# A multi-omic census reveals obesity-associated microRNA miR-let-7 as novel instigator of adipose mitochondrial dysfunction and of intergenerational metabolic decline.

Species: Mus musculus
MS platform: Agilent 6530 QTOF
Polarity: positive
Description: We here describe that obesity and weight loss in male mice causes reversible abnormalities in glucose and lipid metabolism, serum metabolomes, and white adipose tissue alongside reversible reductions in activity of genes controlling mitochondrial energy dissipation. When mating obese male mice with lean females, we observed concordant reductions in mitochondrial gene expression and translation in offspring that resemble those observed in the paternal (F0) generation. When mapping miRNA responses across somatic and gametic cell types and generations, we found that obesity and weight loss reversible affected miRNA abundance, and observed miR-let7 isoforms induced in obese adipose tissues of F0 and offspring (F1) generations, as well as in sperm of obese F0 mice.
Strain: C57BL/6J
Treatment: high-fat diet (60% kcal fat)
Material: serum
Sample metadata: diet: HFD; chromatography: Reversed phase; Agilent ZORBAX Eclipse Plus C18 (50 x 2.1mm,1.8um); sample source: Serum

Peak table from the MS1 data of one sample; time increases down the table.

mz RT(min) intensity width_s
131.930 4.13 7.0e2 9
158.102 4.14 2.2e3 1
303.107 4.14 1.9e3 2
179.990 4.14 1.8e3 9
223.991 4.14 9.6e2 7
201.109 4.14 7.1e2 2
261.135 4.14 2.6e3 5
172.097 4.14 2.0e3 2
194.078 4.14 1.2e3 3
514.290 4.14 1.0e3 2
183.100 4.14 1.0e3 4
98.984 4.14 9.4e2 13
621.277 4.14 8.7e2 2
194.117 4.14 7.7e2 2
279.144 4.15 9.8e2 3
251.146 4.15 8.6e2 2
357.093 4.15 1.7e3 2
103.039 4.15 1.6e3 2
531.181 4.15 1.1e3 3
267.143 4.16 3.1e3 2
122.964 4.16 1.4e3 12
167.013 4.16 1.3e3 7
408.223 4.16 2.7e3 2
110.014 4.16 1.2e3 8
263.142 4.16 1.0e3 4
245.099 4.17 2.9e3 2
466.413 4.17 2.3e3 3
466.240 4.17 2.0e3 2
924.007 4.17 1.2e3 3
943.989 4.17 1.2e3 12
389.180 4.17 8.3e2 3
559.490 4.17 3.2e3 4
81.522 4.17 3.2e3 8
559.093 4.17 2.2e3 2
466.249 4.17 2.1e3 3
412.218 4.17 2.0e3 2
698.862 4.17 1.9e3 2
699.111 4.17 1.7e3 2
127.039 4.17 1.7e3 2
178.123 4.17 1.6e3 5
559.692 4.17 1.5e3 3
466.074 4.17 1.5e3 3
698.619 4.17 1.4e3 3
931.818 4.17 1.1e3 2
244.151 4.17 1.1e3 2
195.992 4.17 1.1e3 9
465.193 4.17 9.3e2 2
559.292 4.18 3.3e3 3
434.198 4.18 3.2e3 2
140.068 4.18 2.5e3 4
226.165 4.18 1.9e3 2
136.051 4.18 1.2e3 4
249.156 4.18 1.2e3 4
698.613 4.18 1.2e3 4
577.200 4.19 3.9e3 2
209.140 4.19 3.3e3 2
113.061 4.19 1.7e3 2
429.241 4.19 1.5e3 2
166.087 4.19 1.5e3 2
225.111 4.19 1.5e3 4
147.073 4.19 8.1e2 8
466.743 4.19 7.8e2 3
206.152 4.19 7.8e2 3
276.128 4.19 2.4e3 2
335.117 4.19 9.8e2 3
61.008 4.20 2.1e3 6
333.117 4.20 1.5e3 2
924.015 4.20 1.3e3 5
90.508 4.20 1.3e3 6
172.957 4.20 1.2e3 8
59.061 4.20 8.6e2 10
600.275 4.20 7.9e2 3
120.080 4.20 7.9e2 3
317.151 4.20 9.5e2 2
274.113 4.21 3.5e3 2
160.098 4.21 2.2e3 3
310.978 4.21 1.7e3 2
110.016 4.21 1.3e3 2
102.127 4.21 1.2e3 12
159.968 4.21 6.9e2 6
472.782 4.21 2.0e3 2
141.091 4.21 8.9e2 2
130.046 4.21 8.4e2 3
253.978 4.21 7.8e2 1
218.970 4.21 7.3e2 2
144.066 4.22 1.5e3 2
201.121 4.22 1.1e3 2
133.088 4.22 9.8e2 2
89.061 4.22 9.1e2 2
154.969 4.22 7.9e2 6
248.150 4.22 7.0e2 2
284.112 4.22 3.5e3 2
912.886 4.22 1.5e3 2
601.600 4.22 1.3e3 2
227.173 4.22 1.3e3 5
602.267 4.22 8.6e2 1
619.568 4.22 7.5e2 2
84.961 4.22 7.5e2 10
944.554 4.22 7.3e2 2
331.168 4.22 7.2e2 2
263.142 4.22 7.0e2 3
575.209 4.23 3.3e3 2
245.101 4.23 2.5e3 2
553.232 4.23 1.6e3 2
570.257 4.23 7.5e2 2
116.069 4.23 7.4e2 5
83.057 4.24 1.7e3 1
842.853 4.24 1.3e3 4
464.176 4.24 8.6e2 2
498.254 4.24 3.8e3 2
839.839 4.24 3.6e3 2
847.829 4.24 2.9e3 3
560.234 4.24 2.4e3 3
424.671 4.24 2.0e3 2
420.677 4.24 1.7e3 3
810.899 4.24 1.3e3 2
421.168 4.24 1.0e3 3
845.821 4.24 7.0e2 2
555.572 4.25 2.8e3 3
420.429 4.25 1.5e3 2
440.228 4.25 1.4e3 2
834.251 4.25 1.2e3 4
837.223 4.25 8.6e2 3
174.114 4.25 8.5e2 2
847.328 4.25 7.5e2 2
662.309 4.25 2.9e3 2
416.927 4.25 1.2e3 2
206.089 4.25 1.2e3 2
156.102 4.25 1.1e3 2
621.227 4.26 1.9e3 2
718.325 4.26 1.5e3 3
302.207 4.26 1.5e3 2
837.736 4.26 1.2e3 3
569.285 4.26 1.2e3 2
748.150 4.26 1.2e3 2
830.246 4.26 4.3e3 3
547.309 4.26 4.0e3 2
656.323 4.26 1.9e3 2
740.360 4.26 1.6e3 3
599.122 4.26 1.1e3 2
565.220 4.26 9.9e2 3
834.754 4.26 9.7e2 3
835.733 4.26 9.4e2 2
598.919 4.26 9.1e2 4
841.235 4.26 8.6e2 5
843.838 4.26 7.5e2 2
147.075 4.26 7.4e2 3
76.040 4.27 3.0e3 2
748.398 4.27 1.7e3 3
849.214 4.27 1.2e3 3
473.270 4.27 9.1e2 1
849.728 4.27 7.3e2 4
801.482 4.27 8.6e2 3
735.770 4.27 8.0e2 3
997.194 4.27 7.8e2 3
347.133 4.28 3.8e3 2
432.087 4.28 3.4e3 2
410.109 4.28 2.0e3 2
284.148 4.28 2.0e3 3
262.164 4.28 1.7e3 2
685.857 4.28 9.7e2 2
114.065 4.29 2.5e3 13
312.166 4.29 1.6e3 2
781.335 4.29 1.2e3 2
295.134 4.29 1.1e3 2
597.782 4.29 8.3e2 2
419.730 4.29 3.5e3 2
838.448 4.29 3.2e3 2
619.234 4.29 2.5e3 2
614.276 4.29 9.6e2 1
539.246 4.29 7.0e2 3
595.072 4.30 2.9e3 2
144.080 4.30 2.4e3 1
179.990 4.30 1.4e3 2
597.262 4.30 1.1e3 3
860.422 4.30 7.9e2 2
594.824 4.30 2.7e3 2
102.128 4.30 7.6e2 2
377.181 4.31 4.3e3 2
792.761 4.31 2.5e3 2
195.995 4.31 1.1e3 5
273.088 4.31 1.0e3 2
159.967 4.31 6.9e2 10
652.797 4.31 3.2e3 2
665.254 4.31 2.0e3 2
179.993 4.31 1.2e3 2
373.237 4.31 9.0e2 1
81.521 4.32 2.5e3 22
102.014 4.32 2.3e3 22
122.964 4.32 1.3e3 8
671.262 4.32 1.2e3 2
223.989 4.32 1.0e3 9
201.109 4.32 1.0e3 3
158.963 4.32 2.3e3 6
154.968 4.32 1.0e3 4
117.098 4.32 8.3e2 3
182.985 4.33 3.8e3 31
219.041 4.33 2.7e3 3
669.022 4.33 1.7e3 3
802.422 4.33 1.4e3 3
